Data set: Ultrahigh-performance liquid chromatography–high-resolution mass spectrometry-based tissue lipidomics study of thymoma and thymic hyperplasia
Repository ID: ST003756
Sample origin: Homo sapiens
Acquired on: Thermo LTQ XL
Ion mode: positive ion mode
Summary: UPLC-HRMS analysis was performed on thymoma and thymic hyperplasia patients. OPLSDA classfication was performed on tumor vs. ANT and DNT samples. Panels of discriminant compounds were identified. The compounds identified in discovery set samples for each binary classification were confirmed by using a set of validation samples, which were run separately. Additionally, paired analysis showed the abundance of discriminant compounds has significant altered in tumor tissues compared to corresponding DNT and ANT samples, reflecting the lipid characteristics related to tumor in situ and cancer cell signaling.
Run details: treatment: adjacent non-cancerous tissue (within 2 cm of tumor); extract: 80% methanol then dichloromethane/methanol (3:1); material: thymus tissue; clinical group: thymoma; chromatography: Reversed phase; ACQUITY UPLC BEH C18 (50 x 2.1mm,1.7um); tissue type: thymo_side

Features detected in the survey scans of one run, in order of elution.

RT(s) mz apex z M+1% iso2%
682 573.444 5.7e3 - - -
683 840.646 1.6e4 - - -
683 762.633 5.6e3 - - -
684 429.457 6.4e3 - - -
685 171.149 7.0e4 - - -
685 755.579 6.3e4 1 19 -
686 152.071 5.7e3 - - -
687 429.415 1.5e4 - - -
687 729.581 5.8e3 - - -
688 199.987 7.8e3 - - -
689 841.649 1.0e4 - - -
689 680.581 5.5e3 - - -
690 652.550 1.2e4 1 36 -
690 157.133 5.2e3 - - -
691 720.553 1.1e4 1 41 -
692 565.566 5.4e4 1 28 -
693 789.558 5.9e3 - - -
695 610.624 2.1e4 1 33 -
695 429.448 5.7e3 - - -
695 789.583 5.3e3 - - -
696 716.558 1.7e4 1 53 -
696 198.114 1.1e4 - - -
696 125.071 5.8e3 - - -
698 773.587 1.3e4 1 20 -
698 788.582 1.2e4 - - -
698 789.663 1.0e4 - - -
698 766.573 7.5e3 1 42 -
698 429.452 5.2e3 - - -
699 721.681 5.2e3 - - -
700 199.987 7.2e3 - - -
700 822.599 7.1e3 1 66 -
701 384.365 7.0e3 - - -
702 772.585 3.4e4 - - -
702 198.116 1.1e4 - - -
703 788.651 1.3e4 1 61 -
704 384.338 1.8e4 1 31 -
704 605.524 8.5e3 - - -
704 606.527 5.5e3 - - -
705 756.634 1.6e4 1 46 -
705 141.113 6.2e3 - - -
705 384.372 5.8e3 - - -
705 605.507 5.6e3 - - -
707 199.984 5.6e3 - - -
708 338.331 8.3e3 - - -
708 789.664 7.4e3 - - -
713 134.986 5.5e3 - - -
714 788.542 7.5e3 - - -
715 198.116 9.6e3 - - -
716 199.991 6.7e3 - - -
716 384.324 5.5e3 - - -
719 142.026 7.5e3 - - -
720 384.337 1.6e4 - - -
720 680.581 6.7e3 1 55 -
721 273.254 1.2e4 - - -
721 265.008 6.6e3 - - -
721 152.070 6.5e3 - - -
721 199.994 5.7e3 - - -
722 761.652 3.4e4 1 42 10
722 122.096 1.9e4 - - -
723 457.436 2.6e4 - - -
723 824.651 9.1e3 - - -
723 605.525 5.3e3 - - -
724 123.091 5.2e3 - - -
725 747.607 8.7e3 - - -
726 652.549 7.9e3 1 43 -
727 458.439 6.3e3 - - -
729 109.076 6.3e3 - - -
730 332.331 1.0e4 - - -
730 844.604 7.6e3 1 62 -
730 199.986 6.4e3 - - -
731 338.329 6.9e3 - - -
732 111.091 1.9e4 - - -
732 813.683 1.8e4 1 46 -
732 429.457 5.3e3 - - -
735 384.337 1.7e4 1 22 -
735 704.581 1.3e4 1 47 -
735 429.393 1.3e4 - - -
735 831.693 1.1e4 1 63 -
735 819.592 8.5e3 - - -
735 776.615 8.4e3 - - -
735 114.091 8.0e3 - - -
735 866.662 7.5e3 - - -
735 742.573 5.5e3 - - -
736 762.216 5.4e3 - - -
737 102.129 8.2e3 - - -
737 110.060 6.1e3 - - -
738 732.612 1.1e4 - - -
739 818.589 1.9e4 - - -
740 384.324 6.7e3 - - -
740 384.371 5.9e3 - - -
741 733.616 5.9e3 - - -
741 760.597 5.5e3 - - -
748 175.163 5.7e3 - - -
748 385.340 5.2e3 - - -
750 429.375 6.9e3 - - -
751 138.055 7.0e4 1 4 -
751 225.149 7.7e3 - - -
751 199.986 6.4e3 - - -
751 275.212 6.2e3 - - -
753 802.630 1.1e4 - - -
755 238.144 3.6e4 - - -
755 384.367 5.3e3 - - -
757 304.300 2.5e4 - - -
760 750.627 1.3e4 1 22 -
760 198.118 8.4e3 - - -
760 801.673 6.0e3 - - -
761 799.668 5.2e4 - - -
762 338.334 7.2e3 - - -
762 199.987 5.7e3 - - -
763 205.086 5.7e3 - - -
765 800.671 2.1e4 - - -
766 115.123 1.5e4 - - -
766 339.335 5.3e3 - - -
767 436.342 3.0e4 - - -
769 151.035 1.2e4 - - -
770 850.667 7.8e3 - - -
770 690.601 7.7e3 - - -
771 662.571 2.5e4 1 38 -
771 429.415 1.3e4 - - -
771 284.295 5.8e3 - - -
772 120.044 1.2e4 - - -
772 783.608 8.3e3 1 30 -
774 824.651 1.1e4 - - -
774 429.375 6.1e3 - - -
775 782.605 1.8e4 - - -
775 633.484 1.1e4 1 36 -
775 494.528 5.7e3 - - -
775 171.067 5.2e3 - - -
776 640.587 4.5e4 1 35 9
777 774.637 6.1e4 1 39 12
777 338.329 7.7e3 - - -
777 199.983 6.0e3 - - -
778 384.325 5.8e3 - - -
778 429.375 5.7e3 - - -
779 617.510 1.9e4 1 31 -
779 825.654 6.3e3 - - -
780 384.364 5.5e3 - - -
781 198.117 8.8e3 - - -
781 614.561 6.9e3 - - -
783 806.604 1.1e4 1 54 17
783 195.123 5.9e3 - - -
784 704.558 1.0e4 1 50 -
784 429.392 9.9e3 1 28 -
785 667.606 1.5e4 1 21 -
785 659.500 9.9e3 1 41 -
786 198.115 9.5e3 - - -
787 259.966 6.2e3 - - -
789 666.603 4.5e4 - - -
789 876.682 1.3e4 1 71 -
791 643.526 1.2e4 1 40 15
792 730.556 6.0e3 - - -
793 429.417 1.5e4 1 21 -
794 116.081 7.0e3 - - -
795 782.592 6.2e3 - - -
795 729.568 6.0e3 - - -
795 324.217 5.8e3 - - -
796 338.331 7.4e3 - - -
797 125.986 3.2e4 - - -
797 198.118 9.8e3 - - -
797 384.367 6.9e3 - - -
798 130.159 2.7e4 - - -
798 198.121 9.1e3 - - -
798 199.989 5.2e3 - - -
799 732.581 4.2e4 1 12 -
799 103.123 3.7e4 - - -
800 141.113 5.3e3 - - -
803 623.644 1.5e4 1 36 -
803 199.984 6.8e3 - - -
804 242.175 7.4e3 - - -
804 429.374 6.5e3 - - -
805 384.336 1.6e4 - - -
805 338.335 6.1e3 - - -
807 1108.770 2.0e4 1 59 -
808 104.107 2.6e4 - - -
808 125.107 2.2e4 - - -
808 199.986 6.4e3 - - -
810 826.666 6.4e3 - - -
810 457.399 6.0e3 - - -
810 832.621 5.7e3 1 43 -
813 664.586 9.0e3 1 51 -
814 113.107 2.5e4 - - -
814 437.344 7.1e3 - - -
814 116.107 6.5e3 - - -
817 384.336 1.7e4 - - -
820 800.652 7.3e3 1 49 -
821 384.360 1.5e4 - - -
821 198.115 1.0e4 - - -
821 100.112 6.5e3 - - -
822 639.575 3.1e4 1 16 -
822 426.319 9.9e3 - - -
822 813.634 6.6e3 - - -
822 789.666 5.8e3 - - -
822 630.617 5.7e3 - - -
823 429.395 1.1e4 1 28 -
825 783.608 8.9e3 - - -
826 813.747 1.1e4 1 47 -
826 813.633 9.6e3 1 79 -
826 813.566 5.5e3 - - -
827 897.634 6.3e3 1 56 -
828 835.664 1.6e4 - - -
